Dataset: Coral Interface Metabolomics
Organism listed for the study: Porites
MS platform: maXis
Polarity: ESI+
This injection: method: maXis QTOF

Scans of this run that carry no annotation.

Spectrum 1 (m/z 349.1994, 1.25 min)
	80.050=9
	93.071=9
	105.072=11
	106.066=9
	107.053=7
	107.074=8
	108.041=8
	112.057=9
	122.098=14
	132.073=7
	140.037=10
	162.100=7
	163.024=7
	164.120=100
	165.099=8
	165.123=24
	172.976=8
	176.154=8
	179.113=9
	185.133=9
	198.088=10
	201.948=8
	204.119=8
	205.121=9
	206.073=7
	218.943=9
	219.040=9
	232.106=7
	234.965=7
	238.120=15
	239.133=10
	252.000=7
	260.961=7
	272.142=9
	290.153=9
	349.200=34

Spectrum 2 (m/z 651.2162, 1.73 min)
	196.775=12
	249.140=5
	270.020=8
	274.280=7
	332.114=14
	337.105=100
	338.111=13
	339.116=6
	367.888=16
	373.023=9
	375.006=12
	376.856=12
	381.858=7
	383.943=8
	396.968=12
	406.101=10
	409.115=15
	411.071=15
	430.083=9
	437.057=15
	441.144=7
	446.974=12
	455.067=8
	480.774=7
	482.772=12
	483.904=9
	526.710=7
	637.063=8

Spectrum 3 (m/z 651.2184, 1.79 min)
	144.091=16
	291.089=9
	294.947=9
	307.919=7
	337.106=100
	338.105=35
	338.948=9
	342.124=7
	344.832=9
	354.814=7
	366.943=11
	376.949=7
	380.899=14
	390.852=17
	394.808=12
	406.814=14
	407.913=8
	426.020=7
	432.820=8
	463.142=15
	498.024=9
	498.996=7
	502.978=14
	507.132=7
	516.030=9
	535.009=13
	548.872=10
	566.996=9
	601.763=12

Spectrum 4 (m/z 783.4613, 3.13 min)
	147.072=13
	169.095=10
	201.140=11
	217.122=17
	227.106=10
	235.132=10
	269.165=13
	303.059=10
	304.091=11
	314.085=14
	314.114=12
	314.171=100
	315.176=22
	328.155=10
	339.196=23
	346.184=21
	359.190=10
	363.179=10
	372.178=11
	399.240=13
	405.072=12
	414.103=13
	423.181=11
	425.293=10
	464.914=11
	470.302=18
	471.327=11
	490.264=13
	504.240=10
	528.019=11
	537.291=12
	544.234=10
	557.272=10
	567.357=11
	571.273=10
	681.325=14

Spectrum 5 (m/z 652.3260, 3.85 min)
	80.002=14
	87.077=12
	148.061=24
	149.053=11
	159.091=13
	163.042=11
	205.127=13
	213.089=27
	213.126=17
	227.108=12
	282.176=12
	297.123=11
	324.149=12
	332.204=11
	337.036=14
	337.105=67
	337.155=13
	338.108=15
	340.182=10
	341.186=19
	342.130=12
	347.146=11
	360.144=100
	361.146=22
	367.237=10
	421.192=11
	425.216=10
	454.272=21
	458.260=14
	459.262=15
	472.279=26
	525.356=12
	554.341=25
	560.337=11
	571.346=20
	596.222=11

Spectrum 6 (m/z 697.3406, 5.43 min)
	133.099=5
	135.118=5
	162.145=5
	164.061=5
	171.114=5
	181.125=6
	187.031=5
	255.070=6
	259.208=10
	261.202=5
	299.203=6
	305.174=5
	309.222=5
	323.041=5
	337.110=7
	340.186=5
	346.129=5
	347.206=5
	361.200=14
	363.205=7
	375.227=7
	376.235=5
	379.192=5
	383.209=5
	385.231=6
	391.233=7
	391.244=5
	426.168=5
	431.247=5
	483.462=5
	534.285=5
	535.289=14
	536.289=5
	619.693=5
	695.326=39
	697.339=100

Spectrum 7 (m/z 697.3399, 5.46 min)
	137.063=13
	159.079=12
	181.087=13
	209.023=15
	225.077=10
	284.108=15
	289.134=11
	295.146=11
	303.077=12
	310.212=11
	314.149=11
	315.122=10
	317.183=10
	325.263=12
	329.179=13
	333.245=13
	335.215=11
	337.108=18
	337.188=15
	338.140=14
	359.190=11
	361.188=12
	373.203=11
	374.160=12
	383.221=11
	387.217=15
	391.065=13
	403.162=12
	411.216=11
	423.300=10
	427.235=11
	454.219=11
	535.281=20
	695.326=36
	695.438=13
	697.342=100

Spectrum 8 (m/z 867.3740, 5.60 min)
	85.065=9
	93.077=10
	183.078=8
	207.096=21
	255.107=8
	267.069=9
	282.175=9
	284.185=11
	311.222=10
	320.228=8
	320.872=9
	321.243=9
	327.126=8
	337.103=8
	355.070=9
	389.234=9
	391.221=10
	402.185=9
	415.213=8
	419.497=9
	437.193=47
	438.202=8
	441.211=9
	449.259=11
	453.110=9
	453.169=100
	453.805=9
	454.171=37
	455.181=22
	456.189=8
	457.219=9
	463.215=10
	471.725=9
	521.223=9
	543.317=9
	864.809=10

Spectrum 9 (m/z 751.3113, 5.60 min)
	125.098=6
	186.100=4
	191.081=4
	242.186=5
	277.768=4
	298.039=4
	311.155=4
	321.118=6
	323.169=5
	343.188=5
	357.200=6
	373.242=4
	375.226=4
	385.230=5
	387.215=8
	388.200=5
	405.205=4
	415.242=6
	419.192=4
	437.195=100
	438.197=44
	439.203=11
	440.334=4
	521.155=5
	528.217=5
	585.101=4
	711.970=4

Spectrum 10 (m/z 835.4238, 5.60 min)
	89.944=14
	122.097=13
	163.062=14
	181.087=12
	197.083=22
	211.774=11
	215.107=11
	245.119=11
	247.127=11
	277.106=17
	309.180=12
	358.961=10
	360.220=10
	393.203=10
	397.031=11
	403.218=10
	416.206=14
	418.460=11
	419.245=30
	419.275=32
	420.236=11
	420.277=19
	420.952=11
	421.225=32
	422.219=11
	422.259=14
	431.206=10
	437.195=100
	438.202=33
	438.257=11
	439.192=18
	442.239=10
	453.169=15
	485.252=12
	685.358=10
	723.419=13

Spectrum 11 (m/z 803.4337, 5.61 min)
	150.142=5
	169.105=5
	184.066=5
	187.100=5
	192.113=5
	198.141=5
	213.103=5
	218.923=5
	219.105=5
	229.178=5
	269.195=5
	277.107=5
	337.110=4
	387.219=16
	388.219=6
	389.231=11
	391.242=15
	397.202=10
	404.253=6
	407.284=4
	408.191=5
	411.168=5
	416.352=5
	417.199=6
	417.269=5
	419.237=5
	420.267=5
	423.258=5
	429.218=5
	435.405=5
	437.195=100
	438.200=35
	439.198=7
	451.275=10
	453.167=6
	506.323=5

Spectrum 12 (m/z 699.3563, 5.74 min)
	127.037=8
	131.089=12
	138.108=7
	145.103=8
	161.138=8
	164.115=8
	173.137=7
	175.150=7
	185.132=10
	189.168=7
	203.139=8
	217.167=8
	235.145=7
	241.194=7
	247.075=9
	258.152=7
	262.231=9
	267.212=12
	275.098=7
	285.221=17
	301.139=9
	335.260=12
	337.100=10
	338.117=17
	343.188=11
	362.165=7
	371.208=7
	377.270=12
	387.217=12
	389.230=16
	397.241=8
	415.245=10
	417.151=7
	525.246=8
	537.303=12
	699.354=100
